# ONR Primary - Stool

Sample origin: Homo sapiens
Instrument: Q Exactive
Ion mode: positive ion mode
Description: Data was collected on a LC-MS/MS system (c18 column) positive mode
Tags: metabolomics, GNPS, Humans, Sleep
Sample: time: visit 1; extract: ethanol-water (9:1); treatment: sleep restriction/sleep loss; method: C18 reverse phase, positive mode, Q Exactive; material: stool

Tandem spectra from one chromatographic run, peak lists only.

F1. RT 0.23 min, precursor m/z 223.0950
84.0807 ... 9
130.0862 ... 4
134.9995 ... 8
140.8329 ... 5
162.9939 ... 5
179.8356 ... 5
190.9883 ... 36
196.0562 ... 7
205.0374 ... 8
218.9837 ... 100
223.0943 ... 30

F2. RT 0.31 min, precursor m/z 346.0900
84.0809 ... 21
166.0972 ... 21
183.1123 ... 84
346.0909 ... 100

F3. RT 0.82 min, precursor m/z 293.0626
55.0574 ... 4
70.0654 ... 100
112.0867 ... 65
147.1510 ... 5
293.0631 ... 57

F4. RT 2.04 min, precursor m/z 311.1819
61.0069 ... 6
76.0912 ... 7
221.0810 ... 11
253.1433 ... 17
311.1828 ... 100

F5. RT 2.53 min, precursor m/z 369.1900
53.9063 ... 5
65.9851 ... 5
67.0347 ... 5
175.0517 ... 6
214.2621 ... 7
351.1780 ... 9
369.1885 ... 100

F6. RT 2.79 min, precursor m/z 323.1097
245.9651 ... 10
248.0652 ... 16
323.1096 ... 100

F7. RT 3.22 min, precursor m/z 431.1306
55.9239 ... 7
130.0525 ... 7
135.8684 ... 7
161.9876 ... 8
204.0391 ... 11
261.0427 ... 55
431.1309 ... 100

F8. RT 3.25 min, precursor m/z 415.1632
227.0588 ... 28
245.0695 ... 100
263.0800 ... 51
415.1642 ... 23

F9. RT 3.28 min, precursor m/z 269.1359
52.0200 ... 3
95.0089 ... 4
162.8158 ... 5
209.1166 ... 4
219.8009 ... 5
227.0595 ... 24
245.0691 ... 32
246.0724 ... 7
263.0798 ... 16
269.1352 ... 100

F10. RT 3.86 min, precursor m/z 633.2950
383.1276 ... 100
384.1307 ... 7
401.1399 ... 52
463.3089 ... 5
508.2100 ... 45
633.2975 ... 16

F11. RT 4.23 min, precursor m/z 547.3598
162.9522 ... 5
223.7475 ... 6
299.1746 ... 26
300.1843 ... 6
547.3632 ... 100

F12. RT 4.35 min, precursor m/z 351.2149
52.0476 ... 6
102.0913 ... 24
351.2130 ... 100

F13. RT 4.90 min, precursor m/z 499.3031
70.0654 ... 16
112.0871 ... 10
322.2423 ... 7
367.4065 ... 7
407.2662 ... 8
446.2794 ... 7
499.3027 ... 100

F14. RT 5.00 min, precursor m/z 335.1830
146.9921 ... 6
193.9300 ... 7
200.9532 ... 7
335.1824 ... 100

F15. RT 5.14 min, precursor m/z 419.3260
73.9194 ... 7
80.9866 ... 7
107.1291 ... 7
419.3282 ... 100

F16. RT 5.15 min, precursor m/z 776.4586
180.1018 ... 100
299.1757 ... 8
359.1953 ... 16
484.2839 ... 22

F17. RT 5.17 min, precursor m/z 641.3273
212.0658 ... 37
224.0659 ... 100
315.1677 ... 19
337.1494 ... 57
349.1499 ... 9

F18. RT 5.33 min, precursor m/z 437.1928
95.0861 ... 6
96.0157 ... 5
135.8521 ... 6
161.9222 ... 5
215.1821 ... 6
217.2133 ... 6
261.1943 ... 7
311.3484 ... 6
437.1933 ... 100

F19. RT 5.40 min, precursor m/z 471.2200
80.9480 ... 53
413.2660 ... 12
435.2477 ... 100
436.2512 ... 9
447.2463 ... 14
465.2512 ... 9

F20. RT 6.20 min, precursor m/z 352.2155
293.1783 ... 30
310.1535 ... 9
311.1887 ... 100
312.1918 ... 8
329.1997 ... 56
347.2107 ... 13

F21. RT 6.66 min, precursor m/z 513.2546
57.9051 ... 7
88.9720 ... 9
89.0595 ... 17
95.0397 ... 7
198.9741 ... 100
421.2106 ... 51

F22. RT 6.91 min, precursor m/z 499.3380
81.0703 ... 2
192.2442 ... 2
481.3278 ... 22
482.3306 ... 5
499.3345 ... 100

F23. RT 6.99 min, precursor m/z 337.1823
72.9375 ... 13
81.0699 ... 3
90.9477 ... 9
331.1356 ... 10
333.1505 ... 18
335.1662 ... 71
337.1824 ... 100

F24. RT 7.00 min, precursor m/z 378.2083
72.9373 ... 5
333.1525 ... 7
335.1668 ... 42
337.1823 ... 100
338.1870 ... 10
353.1772 ... 7
355.1930 ... 59
356.1959 ... 6

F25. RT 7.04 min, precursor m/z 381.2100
56.9654 ... 4
80.9481 ... 10
92.1298 ... 4
95.8958 ... 5
119.0855 ... 5
189.0067 ... 6
210.1121 ... 5
321.2099 ... 47
322.2135 ... 20
339.1838 ... 13
339.2202 ... 100
340.2243 ... 27
345.2387 ... 6
357.2339 ... 48
358.2346 ... 20

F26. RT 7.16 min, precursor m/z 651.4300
351.1612 ... 11
353.1775 ... 35
369.1706 ... 7
370.1915 ... 4
371.1880 ... 100
372.1913 ... 10

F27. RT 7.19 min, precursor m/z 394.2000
351.1625 ... 19
353.1769 ... 39
369.1736 ... 8
371.1881 ... 100
372.1928 ... 10

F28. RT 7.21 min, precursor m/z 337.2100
51.9849 ... 72
54.9235 ... 71
75.0175 ... 100

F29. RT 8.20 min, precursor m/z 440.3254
57.8923 ... 2
73.9822 ... 2
158.0331 ... 15
204.9861 ... 2
300.1341 ... 2
305.2805 ... 9
336.9776 ... 2
399.1620 ... 4
440.3257 ... 100

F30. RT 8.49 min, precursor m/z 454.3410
135.0425 ... 2
172.0496 ... 13
239.0770 ... 2
270.1302 ... 2
301.6914 ... 2
305.2800 ... 12
365.8297 ... 3
454.3411 ... 100

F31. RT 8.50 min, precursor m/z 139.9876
57.9352 ... 18
74.0966 ... 17
98.9612 ... 7
116.9718 ... 100

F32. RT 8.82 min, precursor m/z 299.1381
80.0460 ... 7
170.8431 ... 6
225.1049 ... 9
234.9001 ... 7
271.1439 ... 11
299.1392 ... 100

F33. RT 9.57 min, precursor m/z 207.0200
115.9640 ... 100
133.9746 ... 41
165.9912 ... 6
184.0016 ... 12

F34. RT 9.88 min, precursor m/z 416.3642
150.0674 ... 15
151.0754 ... 100
152.0828 ... 11
177.0902 ... 5
191.1064 ... 32
416.3644 ... 61

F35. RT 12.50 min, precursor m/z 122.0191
55.9348 ... 1
62.9293 ... 4
72.9374 ... 11
78.9971 ... 3
80.9450 ... 1
90.9478 ... 6
97.0076 ... 25
99.0030 ... 3
104.0085 ... 2
108.9580 ... 2
116.9660 ... 9
120.0238 ... 1
122.0191 ... 100
